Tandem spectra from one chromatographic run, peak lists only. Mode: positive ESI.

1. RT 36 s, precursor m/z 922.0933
strong (>30%): 922.0881
medium (5-30%): 171.1237 368.9403 479.0167 509.8697 557.8875 609.8263 784.9825 820.6684 873.0259 892.9764 904.6409
weak (<5%): 204.0397

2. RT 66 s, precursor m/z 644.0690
strong (>30%): 644.0695
medium (5-30%): 226.1349 300.8690 302.9066 426.7890 511.9826

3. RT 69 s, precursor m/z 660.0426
strong (>30%): 122.9349 226.9709 242.9452 258.9193
medium (5-30%): 124.9341 158.9785 174.9524 180.9112 190.9273 244.9455 250.9046 274.8921 304.9181 316.8946 318.8947 320.8992 378.9387 498.9502

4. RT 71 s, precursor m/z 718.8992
strong (>30%): 226.9713 242.9469
medium (5-30%): 106.9593 122.9349 158.9783 174.9523 244.9451 258.9218 310.9390 362.9594 378.9328 446.9240
weak (<5%): 190.9292 243.9501 260.9213 274.8981 430.9519 462.9029

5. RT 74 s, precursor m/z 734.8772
strong (>30%): 242.9466 258.9231
medium (5-30%): 106.9602 122.9350 174.9519 190.9278 226.9704 244.9463 260.9211 310.9423 326.9145 362.9554 378.9340 394.9075 446.9252
weak (<5%): 124.9361 243.9465 274.9008

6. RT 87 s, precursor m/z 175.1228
strong (>30%): 138.9646 156.9751
medium (5-30%): 115.0943 115.9803 116.0772 127.9546 136.9606 139.9617 140.9585 157.9732
weak (<5%): 97.0878 99.0530 112.0811 116.0997 116.9970 124.9826 142.9936 170.9792

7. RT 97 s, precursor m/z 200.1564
strong (>30%): 99.0643 128.0654 138.1019 155.1311 183.1303
medium (5-30%): 95.0635 100.0620 110.0802 110.1076 112.0874 113.0443 113.0905 127.0614 129.0731 135.9615 156.9927 184.1289 200.1603

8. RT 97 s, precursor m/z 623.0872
strong (>30%): 478.0323 540.0529 623.0872
medium (5-30%): 331.9804 351.9935 365.1420 394.0038 414.0116 416.0099 456.0257 458.0247 476.0360 541.0530 558.0633
weak (<5%): 287.9718 289.9694 353.9879 479.0282

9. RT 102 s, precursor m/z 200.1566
strong (>30%): 99.0625 110.0808 183.1268
medium (5-30%): 95.0708 111.0840 112.0838 113.0434 119.0295 127.0614 128.0657 134.0852 153.1033 155.0988 155.1314 156.0885 184.1420 184.9627 200.1576

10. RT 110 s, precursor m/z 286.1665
strong (>30%): 127.0965 209.1125
medium (5-30%): 97.0582 115.0904 126.0608 128.1019 130.0978 132.0764 139.0650 148.1210 155.0913 181.0794 181.1129 189.0318 189.1039 227.1241 229.1332 269.1413

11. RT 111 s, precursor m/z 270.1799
strong (>30%): 210.1449 211.1275
medium (5-30%): 98.0493 108.0917 110.0785 111.0860 123.0620 141.0779 156.0914 165.1159 176.1025 179.0835 183.1298 204.0990 212.1341 235.1538 253.1364 270.1806

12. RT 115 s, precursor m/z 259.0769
strong (>30%): 127.0424 202.0896
medium (5-30%): 128.0516 190.0899 191.0965 201.0565 201.0796 203.0929 204.0974 206.0835 218.0857 219.0951 220.0964
weak (<5%): 129.0391 164.0770 167.0375 185.0603 223.1298

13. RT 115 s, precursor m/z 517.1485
strong (>30%): 127.0442 202.0887 401.1481
medium (5-30%): 128.0975 168.0924 201.0826 203.0814 220.1058 261.1391 294.1345 327.1166 357.1584 374.1337 402.1541 403.1537 419.1714 420.1646 439.2477

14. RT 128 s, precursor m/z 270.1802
strong (>30%): 165.1155 183.1283 210.1432 211.1263
medium (5-30%): 98.0690 141.0797 164.1306 166.1187 184.1294 212.1282 236.1207 270.1807
weak (<5%): 113.0829 120.0906 123.0639 182.1443 193.1123 253.1554

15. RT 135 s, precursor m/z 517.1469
strong (>30%): 127.0468 202.0925 401.1481
medium (5-30%): 172.0503 177.0813 201.0785 203.0949 214.0617 220.1084 232.0499 234.0644 294.1391 301.1454 327.1173 333.1670 340.1517 377.1565 402.1509

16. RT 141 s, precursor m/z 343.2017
strong (>30%): 181.1150 209.1107 251.1367 268.1664 286.1762 343.2041
medium (5-30%): 112.0968 127.0983 128.1017 158.1040 173.1129 182.1119 198.1044 201.1071 206.1091 215.1300 240.1668 309.1471

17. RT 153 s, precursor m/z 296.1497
strong (>30%): 136.0861
medium (5-30%): 95.0879 113.0824 122.0778 134.0791 137.0868 144.0829 162.0099 179.9862 185.1010 197.0502 197.1153 201.9290 220.1001 227.1058 233.1167 241.0584 249.9218

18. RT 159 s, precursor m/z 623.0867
strong (>30%): 478.0354 540.0576 558.0696 623.0916
medium (5-30%): 287.9764 289.9702 331.9857 351.9920 394.0077 414.0149 416.0128 456.0308 476.0392 541.0575
weak (<5%): 329.9922 396.0010 458.0254 479.0317

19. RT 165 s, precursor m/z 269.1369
strong (>30%): 119.0597 136.0888 183.1308 211.1297
medium (5-30%): 110.0821 111.0829 120.0629 126.9326 136.1202 137.0921 141.0752 148.9502 158.0229 160.0898 165.1187 174.0921 212.1287 253.0093

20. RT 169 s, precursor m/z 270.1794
strong (>30%): 211.1259
medium (5-30%): 136.0877 141.0774 165.1164 183.1286 210.1406 212.1271 270.1799
weak (<5%): 98.0679 137.0908 142.0769 164.1328 169.0719 170.0784 184.1272 193.1127 213.1303 253.1506

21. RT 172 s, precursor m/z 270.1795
strong (>30%): 211.1260
medium (5-30%): 141.0785 165.1161 183.1274 210.1410 212.1292 270.1794
weak (<5%): 98.0686 110.0800 113.0805 114.0657 120.0935 136.0889 140.0800 166.1185 170.0817 213.1324 253.1488

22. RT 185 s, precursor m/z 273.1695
strong (>30%): 116.0831 144.0768
medium (5-30%): 119.0259 125.0527 127.0633 136.0541 139.0354 142.0951 145.0833 211.1535 212.1258 259.0073 273.1683
weak (<5%): 124.0523 127.0417 137.0396 201.7861 260.9724

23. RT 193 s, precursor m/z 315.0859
strong (>30%): 199.0881
medium (5-30%): 102.0629 105.0417 112.0974 116.0415 139.1072 143.1294 149.0782 185.1123 197.1236 200.0947 201.0702 208.0550 259.0778 285.9253 297.0555 300.1974 313.1557

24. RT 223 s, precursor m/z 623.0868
strong (>30%): 478.0315 540.0530 623.0863
medium (5-30%): 289.9692 331.9836 351.9916 394.0044 414.0143 416.0090 456.0276 458.0229 476.0366 541.0549 558.0659
weak (<5%): 269.9607 287.9725 353.9855 559.0707

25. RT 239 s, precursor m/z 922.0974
strong (>30%): 922.0959
medium (5-30%): 145.0582 148.0663 185.1430 341.1416 361.1016 380.0486 528.6953 540.9396 577.0945 590.1271 597.9645 629.8340 646.0864 755.9035 771.0613

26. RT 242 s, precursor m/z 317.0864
strong (>30%): 147.0449 165.0570 183.0677 190.9702 227.0097 245.0209 263.0352
medium (5-30%): 129.0317 136.9312 149.0715 154.9445 171.0873 172.9568 187.1260 208.9814 210.9917 252.1637 265.0385

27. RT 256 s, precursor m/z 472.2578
strong (>30%): 343.2018 472.2542
medium (5-30%): 159.0866 170.0594 181.1098 187.0844 205.0987 208.1276 209.1108 223.1364 226.1343 240.1692 263.1359 268.1690 268.9129 297.1943 326.1660 344.1972

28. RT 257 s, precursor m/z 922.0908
strong (>30%): 922.0938
medium (5-30%): 329.0356 350.9323 416.9026 430.9009 431.9646 530.0276 790.0460 919.8602
weak (<5%): 187.0854 219.1173 247.1580 268.0130 270.9364 435.9195 435.9659 460.8603 577.1241

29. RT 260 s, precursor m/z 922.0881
strong (>30%): 430.9055 922.0887
medium (5-30%): 350.9231 448.9082
weak (<5%): 142.9435 215.1173 332.9215 416.8969 430.7029 434.9062 435.9667 481.2157 572.3108 626.2431

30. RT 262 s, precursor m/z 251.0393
strong (>30%): 153.0544
medium (5-30%): 110.0435 128.0553 136.0217 154.0393
weak (<5%): 137.0355 156.0392 160.0559 173.0151 176.9879 186.0300 195.0455 208.9959

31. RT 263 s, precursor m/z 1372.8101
strong (>30%): 196.9791 294.9623 392.9519 490.9355 588.9183
medium (5-30%): 98.9899 414.9288 686.9103 784.8982 882.8832 980.8600
weak (<5%): 230.1681 349.0394 394.9456 447.0177 492.9270 537.0719 688.6675

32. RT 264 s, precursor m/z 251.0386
strong (>30%): 153.0532
medium (5-30%): 110.0412 136.0235 154.0386
weak (<5%): 96.0531 111.0499 116.0560 123.1030 130.0622 155.0186 155.0647 181.1070 190.9744 206.0705 221.1277 233.1702 234.0723

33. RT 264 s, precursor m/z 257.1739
strong (>30%): 128.0821
medium (5-30%): 100.0809 101.0896 109.1104 115.0252 115.0757 128.0471 135.0644 142.0969 149.0878 167.0946 176.9754 184.0760 205.9475 211.1584 213.1009 254.9714 257.1725

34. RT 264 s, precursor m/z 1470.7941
strong (>30%): 196.9762 294.9643 392.9466 490.9294 588.9285 686.9045
medium (5-30%): 98.9907 784.8973 882.8741 980.8421 1078.8309
weak (<5%): 153.0534 154.0526 296.9794 394.9442 688.9122 785.1929 1176.8308

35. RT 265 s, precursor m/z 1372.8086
strong (>30%): 196.9772 294.9657 392.9486 490.9347 588.9181
medium (5-30%): 98.9947 153.0530 251.0368 492.9287 686.9022 688.9105 784.9017 882.8859 980.8489
weak (<5%): 311.9896 345.1988 392.9080 493.1382

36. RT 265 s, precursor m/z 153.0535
strong (>30%): 110.0435 136.0261
medium (5-30%): 108.0277 128.0561 137.0290
weak (<5%): 153.0515

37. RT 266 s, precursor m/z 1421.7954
strong (>30%): 196.9801 294.9613 392.9522 490.9345 588.9315 686.9083
medium (5-30%): 349.0195 394.9556 492.9419 784.9063 882.8775 980.8783
weak (<5%): 153.0491 252.0467 590.9183 688.9033 830.7026 1078.8661

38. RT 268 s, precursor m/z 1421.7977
strong (>30%): 196.9782 294.9631 392.9525 490.9383 588.9210
medium (5-30%): 98.9935 197.0269 251.0358 447.0239 686.9001 784.8898 882.8951
weak (<5%): 295.0355 588.8526 590.9113 980.8566 1078.8376 1176.7953

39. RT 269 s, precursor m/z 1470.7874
strong (>30%): 196.9775 294.9632 392.9501 490.9357 588.9223 686.9046
medium (5-30%): 784.8980 882.8732 980.8620 1176.8303
weak (<5%): 98.9927 295.9697 296.9669 390.1860 394.9511 590.9189 786.8873 980.8032

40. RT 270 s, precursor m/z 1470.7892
strong (>30%): 196.9772 294.9651 392.9497 490.9340 588.9230
medium (5-30%): 98.9923 686.9060 784.8853 882.8798 980.8453
weak (<5%): 198.9787 296.9611 394.9587 589.0681 590.9288 884.8940 1078.8396 1176.8357

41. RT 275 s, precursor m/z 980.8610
strong (>30%): 196.9784 294.9656
medium (5-30%): 392.9498
weak (<5%): 98.9913 198.9779 296.9708 430.9183 438.2431 490.9293 626.8101

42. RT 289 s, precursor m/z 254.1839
strong (>30%): 167.1326 194.1458 195.1295
medium (5-30%): 98.0687 119.1057 125.0835 126.0843 140.0945 166.1430 176.9782 196.1311 200.9522 207.1961 209.1589 220.1244 238.9426 254.1866
weak (<5%): 237.1585

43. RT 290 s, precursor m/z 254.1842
strong (>30%): 167.1332 195.1313
medium (5-30%): 98.0685 112.0935 125.0804 194.1453 196.1398 212.1512 254.1840
weak (<5%): 98.0920 113.1008 133.9690 154.0874 166.1489 168.1359 185.0900 209.1637 237.1591

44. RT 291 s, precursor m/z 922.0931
strong (>30%): 430.9071 922.0969
medium (5-30%): 235.9872 332.9190 350.9271 352.9306 445.8683 528.8838
weak (<5%): 156.0755 218.9578 234.9406 250.0351 347.8911 356.9191 368.9410 528.9243 920.1443

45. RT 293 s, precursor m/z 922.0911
strong (>30%): 922.0944
medium (5-30%): 350.9309 430.9065 445.8637
weak (<5%): 120.9733 142.9539 199.0818 316.9470 332.9249 332.9803 352.9390 356.9088 365.9122 434.8888 526.7086 532.8829 534.8616 596.7843

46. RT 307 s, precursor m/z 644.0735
strong (>30%): 285.9197 347.8791 365.8932
medium (5-30%): 250.9445 267.9077 270.9164 273.1642 288.9398 332.9111 348.8814 350.1541 350.8889 352.8950 367.9120 370.9294 417.0328 447.8795 644.0662

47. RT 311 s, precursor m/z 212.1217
strong (>30%): 125.0808
medium (5-30%): 126.0834 127.0996 153.0782 171.0926 184.9752 195.0936
weak (<5%): 113.0140 121.0838 133.0843 137.0809 139.0103 148.9477 149.1003 166.1364 175.1074 188.9870 209.9635

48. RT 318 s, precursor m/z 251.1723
strong (>30%): 110.0801 178.1472 251.1686
medium (5-30%): 111.0849 113.9295 140.0112 154.0909 166.0755 177.0931 179.1491 182.0996 204.1246 206.1386 223.1704 231.9364 233.1607 234.1541 249.1467

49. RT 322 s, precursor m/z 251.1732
strong (>30%): 110.0807 178.1490 251.1744
medium (5-30%): 95.0695 111.0661 111.0829 123.0635 223.1762 234.1465
weak (<5%): 107.0633 153.1132 161.1237 166.0738 179.1522 190.1516 191.1514 232.9960 236.1643

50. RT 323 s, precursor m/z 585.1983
strong (>30%): 109.0394 127.0504 225.0362
medium (5-30%): 98.9898 99.0542 117.0123 128.0584 142.9492 207.0236 226.0391 243.0464 259.9773 292.9110 405.0984 424.1376 497.2190 558.0673 559.0514

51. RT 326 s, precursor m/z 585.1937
strong (>30%): 127.0484 225.0363
medium (5-30%): 98.9934 109.0386 128.0539 207.0267 243.0473 405.1153 476.0359 558.0598
weak (<5%): 164.9750 185.0975 207.0991 226.0399 244.0546 294.1413 316.0264 356.0774

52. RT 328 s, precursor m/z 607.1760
strong (>30%): 445.1144
medium (5-30%): 155.1062 238.1250 247.0208 250.9030 261.0571 265.0352 278.8779 365.1390 385.0826 391.8325 409.0910 421.1880 427.0927 428.0860 446.1099 447.1121 607.1835

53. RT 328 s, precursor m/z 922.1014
strong (>30%): 173.0360 185.1090 225.0297 253.0947 290.0374 291.0094 314.9848 368.0466 405.1140 416.2299 478.9246 482.9450 499.2379 511.8051 607.1768 630.1653 633.0659 696.0648

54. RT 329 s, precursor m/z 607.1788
strong (>30%): 445.1123 607.1838
medium (5-30%): 120.9673 196.0815 243.0359 247.0232 265.0325 283.0371 329.1245 366.1440 373.1702 375.9419 392.8340 427.0957 428.1012 446.1247 459.9408 589.1786

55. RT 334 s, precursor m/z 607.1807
strong (>30%): 445.1064
medium (5-30%): 283.0459 427.0993 428.0992 446.1127 589.1677
weak (<5%): 191.1112 207.0327 227.0377 247.0188 265.0410 279.0200 343.9438 385.0753 395.0749 409.0867 447.0829 572.1837

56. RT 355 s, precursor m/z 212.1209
strong (>30%): 125.0824
medium (5-30%): 124.0862 126.0822 130.9383 136.0934 138.0288 150.9264 153.0803 159.9762 182.0093 183.1726 186.0863 195.0944 196.0926 208.9848
weak (<5%): 141.0332 167.0225 203.9433

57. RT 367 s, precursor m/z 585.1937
strong (>30%): 127.0494 225.0377
medium (5-30%): 98.9910 109.0352 110.0408 128.0572 151.0532 179.0271 207.0247 243.0480 244.1116 261.0531 270.9451 275.1470 281.0974 289.0189 398.8463 558.0673

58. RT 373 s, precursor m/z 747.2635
strong (>30%): 127.0499 225.0351 243.0466
medium (5-30%): 98.9904 171.0218 207.0216 226.0383 227.0408 244.0474 405.1130
weak (<5%): 99.0576 128.0518 151.0325 200.1219 261.0614 298.0490 416.9284 435.5216

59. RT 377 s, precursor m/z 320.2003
strong (>30%): 233.1483 261.1477
medium (5-30%): 132.1015 155.0975 163.1032 191.0942 216.1189 262.1548 263.1560 303.1765
weak (<5%): 98.0532 107.0568 126.8699 171.0980 189.1107 190.9808 234.1530 286.1445

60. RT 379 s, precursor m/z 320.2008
strong (>30%): 233.1493 261.1473 262.1489 320.2021
medium (5-30%): 134.0746 136.0894 146.0744 188.1186 216.1206 232.1659 234.1505 303.1718
weak (<5%): 107.0607 112.0913 154.9663 217.1276 225.1380 276.1719

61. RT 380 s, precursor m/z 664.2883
strong (>30%): 148.0733 213.1050 231.1177 241.1021 259.1152 352.1403 370.1558
medium (5-30%): 102.0630 130.0640 167.0972 195.0928 260.1162 277.1280 342.1621 388.1739 406.1803 499.2067 622.0755

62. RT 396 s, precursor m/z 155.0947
strong (>30%): 127.0976 155.0951
medium (5-30%): 99.1009 115.0920 128.0945 153.0793
weak (<5%): 125.0839 129.1062

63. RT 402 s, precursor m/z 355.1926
strong (>30%): 127.0981 155.0950 156.0943 201.0991
medium (5-30%): 110.0707 132.0807 153.0767 164.1169 202.0968 211.1337 220.1094 229.0591 260.9814 263.1106 270.1773 271.1937 288.1391 337.2325

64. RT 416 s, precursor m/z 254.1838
strong (>30%): 195.1304
medium (5-30%): 125.0834 155.1013 167.1137 167.1348 194.1446 196.1336 202.9223 254.1840
weak (<5%): 99.0709 122.1074 150.0670 154.0875 169.2132 174.9936 182.0581 225.1794 236.0815

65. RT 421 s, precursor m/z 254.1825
strong (>30%): 195.1289
medium (5-30%): 125.0814 167.1356 194.1437 196.1360 254.1833
weak (<5%): 95.0218 98.0706 110.1005 113.1117 116.0782 149.0806 167.1715 168.1375 178.1061 195.1880 208.0813 220.1308

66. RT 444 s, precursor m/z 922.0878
strong (>30%): 922.0892
medium (5-30%): 166.1001 272.1492 562.2410 710.7895
weak (<5%): 137.0894 210.0675 295.1725 299.1340 315.0797 406.0114 426.1993 503.9687 509.9956 525.9834 526.0665 581.9038 611.1426

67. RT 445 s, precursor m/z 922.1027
strong (>30%): 922.0901
medium (5-30%): 120.0946 131.0578 166.1028
weak (<5%): 167.1013 210.0841 238.0962 252.9994 281.2750 401.2211 416.8236 440.8384 492.8950 515.9684 790.0770 791.0691

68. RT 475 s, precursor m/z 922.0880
strong (>30%): 922.0960
medium (5-30%): 126.0622 132.1108 147.0386 152.0726 186.0855 193.0485 210.0811 238.1329 243.0495 377.1649 382.0273 401.2686 487.9247 536.4979 790.2198
weak (<5%): 344.1464

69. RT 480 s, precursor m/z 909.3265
strong (>30%): 127.0491 225.0354 243.0488 405.1168
medium (5-30%): 98.9940 207.0287 226.0377 253.0004 261.0597 406.1227 407.1327 423.1251 567.1827 585.1816
weak (<5%): 228.0394 242.7466 394.0541 637.0704

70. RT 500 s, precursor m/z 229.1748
strong (>30%): 116.0806
medium (5-30%): 96.0896 110.0816 110.1043 121.0982 130.9392 138.0650 149.1037 164.1177 168.1294 180.1198 183.1303 184.1322 184.9734 214.1287 227.0605 227.1559 229.1765

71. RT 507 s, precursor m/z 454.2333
strong (>30%): 153.1519 181.1119 209.1094 227.1215 229.1395 229.1739 237.1052
medium (5-30%): 110.0797 116.0811 139.1004 155.0921 165.1188 167.0925 189.0984 209.1473 211.1637 217.1139 266.1370

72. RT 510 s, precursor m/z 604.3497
strong (>30%): 136.0871 169.1480 197.1432 227.1225 233.1479 261.1451 326.1992 360.2228 441.2734 489.2779 604.3480
medium (5-30%): 116.0794 228.1259 229.1747 327.1986 342.2069 461.2747 490.2751

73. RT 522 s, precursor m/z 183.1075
strong (>30%): 183.1072
medium (5-30%): 115.0626 168.0830
weak (<5%): 116.0659 129.0778 140.0608 141.0689 142.0748 143.0855 154.0782 156.0930 157.0903 166.0786 167.0737 169.0851 181.0924

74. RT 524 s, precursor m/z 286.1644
strong (>30%): 116.0806 183.1277
medium (5-30%): 124.1192 129.0134 130.0575 138.1038 140.0818 141.0855 146.1077 155.1326 163.0872 173.1065 184.1414 192.1205 202.0947 211.1219 221.9758 241.1517

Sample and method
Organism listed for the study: Colostethus panamansis
Acquired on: maXis
Run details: setting: dorsal skin; extract: ethyl acetate; medium: R2A broth
Study: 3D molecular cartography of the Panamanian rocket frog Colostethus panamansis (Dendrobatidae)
